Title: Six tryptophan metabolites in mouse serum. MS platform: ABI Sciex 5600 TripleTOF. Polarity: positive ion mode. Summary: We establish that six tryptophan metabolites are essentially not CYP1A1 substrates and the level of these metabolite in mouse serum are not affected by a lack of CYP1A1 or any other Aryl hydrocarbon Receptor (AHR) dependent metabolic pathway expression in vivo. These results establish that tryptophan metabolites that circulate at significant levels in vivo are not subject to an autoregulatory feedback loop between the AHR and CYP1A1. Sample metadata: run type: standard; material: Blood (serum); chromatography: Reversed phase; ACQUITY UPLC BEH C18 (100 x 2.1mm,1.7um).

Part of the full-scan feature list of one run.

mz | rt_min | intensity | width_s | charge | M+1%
166.9550 | 0.65 | 5.0e1 | 23 | - | -
157.0837 | 0.65 | 4.5e1 | 36 | - | -
90.9034 | 0.65 | 2.2e1 | 18 | - | -
285.8475 | 0.69 | 5.2e1 | 16 | - | -
331.2088 | 0.69 | 4.8e1 | 28 | - | -
129.1007 | 0.69 | 3.3e1 | 21 | - | -
193.9173 | 0.74 | 7.6e1 | 16 | - | -
98.9710 | 0.74 | 5.3e1 | 28 | - | -
351.1006 | 0.74 | 4.9e1 | 26 | - | -
235.8695 | 0.74 | 3.8e1 | 23 | - | -
144.9576 | 0.74 | 3.5e1 | 26 | - | -
194.1169 | 0.78 | 1.1e3 | 10 | - | -
204.0990 | 0.78 | 1.6e2 | 13 | - | -
138.9735 | 0.78 | 9.5e1 | 28 | - | -
185.1149 | 0.78 | 7.1e1 | 31 | - | -
223.9883 | 0.78 | 4.9e1 | 31 | - | -
191.1057 | 0.78 | 4.1e1 | 34 | - | -
111.9674 | 0.78 | 4.0e1 | 39 | - | -
143.0820 | 0.78 | 3.9e1 | 47 | - | -
150.9312 | 0.78 | 3.9e1 | 36 | - | -
307.8573 | 0.82 | 3.9e1 | 21 | - | -
125.9858 | 0.87 | 1.2e3 | 8 | - | -
230.8899 | 0.87 | 6.3e2 | 8 | - | -
61.0071 | 0.87 | 6.1e2 | 10 | - | -
161.0112 | 0.87 | 4.8e2 | 10 | - | -
110.0084 | 0.87 | 4.3e2 | 8 | - | -
247.8921 | 0.87 | 2.9e2 | 21 | - | -
201.8874 | 0.87 | 2.4e2 | 16 | - | -
392.8157 | 0.87 | 1.8e2 | 16 | - | -
67.0210 | 0.87 | 1.2e2 | 13 | - | -
56.9644 | 0.91 | 6.4e2 | 10 | - | -
234.0977 | 0.91 | 1.7e2 | 23 | - | -
237.8643 | 0.91 | 1.5e2 | 13 | - | -
178.1224 | 0.91 | 1.5e2 | 21 | - | -
436.3416 | 0.91 | 1.4e2 | 13 | - | -
256.0776 | 0.91 | 1.2e2 | 21 | - | -
336.1277 | 0.91 | 1.2e2 | 31 | - | -
386.1511 | 0.91 | 1.0e2 | 31 | - | -
81.9372 | 0.91 | 8.7e1 | 39 | - | -
178.4923 | 0.91 | 8.5e1 | 21 | - | -
382.7861 | 0.91 | 7.7e1 | 21 | - | -
257.2494 | 0.91 | 7.4e1 | 21 | - | -
102.0907 | 0.91 | 5.7e1 | 34 | - | -
83.9970 | 0.91 | 5.2e1 | 23 | - | -
302.8510 | 0.91 | 4.6e1 | 26 | - | -
417.2444 | 0.91 | 3.6e1 | 23 | - | -
182.9847 | 0.95 | 1.6e2 | 36 | - | -
355.1096 | 0.95 | 1.5e2 | 18 | - | -
327.0770 | 0.95 | 8.6e1 | 52 | - | -
115.9629 | 0.95 | 8.0e1 | 26 | - | -
359.2037 | 0.95 | 7.3e1 | 41 | - | -
414.2683 | 0.95 | 7.3e1 | 65 | - | -
193.1229 | 0.95 | 6.2e1 | 23 | - | -
186.9816 | 0.95 | 4.0e1 | 36 | - | -
303.8858 | 0.99 | 1.9e2 | 18 | - | -
82.9961 | 0.99 | 1.8e2 | 28 | - | -
313.8485 | 0.99 | 9.5e1 | 49 | - | -
140.9892 | 0.99 | 8.3e1 | 21 | - | -
129.1015 | 0.99 | 8.1e1 | 18 | - | -
276.8957 | 0.99 | 7.9e1 | 10 | - | -
72.0812 | 0.99 | 7.1e1 | 16 | - | -
109.9436 | 0.99 | 4.4e1 | 26 | - | -
145.4249 | 0.99 | 3.2e1 | 39 | - | -
144.9809 | 1.04 | 6.5e1 | 18 | - | -
77.3428 | 1.04 | 5.8e1 | 96 | - | -
80.0490 | 1.04 | 5.7e1 | 13 | - | -
365.1059 | 1.08 | 4.2e2 | 8 | - | -
122.9637 | 1.08 | 3.7e2 | 28 | 1 | 17
191.9392 | 1.08 | 1.1e2 | 31 | - | -
287.8887 | 1.08 | 3.8e1 | 23 | - | -
68.9933 | 1.12 | 1.8e2 | 28 | - | -
313.8841 | 1.12 | 4.9e1 | 23 | - | -
215.1248 | 1.12 | 3.9e1 | 10 | - | -
276.1210 | 1.17 | 7.1e1 | 26 | - | -
145.1334 | 1.17 | 3.3e1 | 10 | - | -
276.1175 | 1.21 | 7.4e1 | 23 | - | -
77.9989 | 1.21 | 5.7e1 | 31 | - | -
105.9807 | 1.30 | 1.3e3 | 13 | - | -
245.9679 | 1.30 | 1.2e3 | 16 | - | -
61.0105 | 1.30 | 1.0e3 | 21 | - | -
301.9576 | 1.30 | 8.4e2 | 18 | - | -
62.9898 | 1.30 | 8.4e2 | 18 | - | -
167.9533 | 1.30 | 5.9e2 | 21 | 1 | 16
150.9505 | 1.30 | 5.2e2 | 18 | - | -
305.9343 | 1.30 | 5.0e2 | 16 | 1 | 28
162.9732 | 1.30 | 3.5e2 | 23 | - | -
149.9434 | 1.30 | 3.3e2 | 16 | - | -
134.9197 | 1.30 | 3.2e2 | 13 | 1 | 15
225.0107 | 1.30 | 2.9e2 | 16 | 1 | 25
62.0183 | 1.30 | 2.9e2 | 18 | - | -
351.9396 | 1.30 | 2.7e2 | 16 | - | -
133.9478 | 1.30 | 2.4e2 | 23 | - | -
254.9646 | 1.30 | 2.1e2 | 13 | - | -
308.9750 | 1.30 | 2.0e2 | 8 | - | -
167.4866 | 1.30 | 2.0e2 | 13 | - | -
143.9895 | 1.30 | 2.0e2 | 13 | - | -
193.9536 | 1.30 | 1.9e2 | 16 | - | -
308.9228 | 1.30 | 1.9e2 | 18 | - | -
291.9302 | 1.30 | 1.8e2 | 16 | - | -
401.9201 | 1.30 | 1.8e2 | 13 | - | -
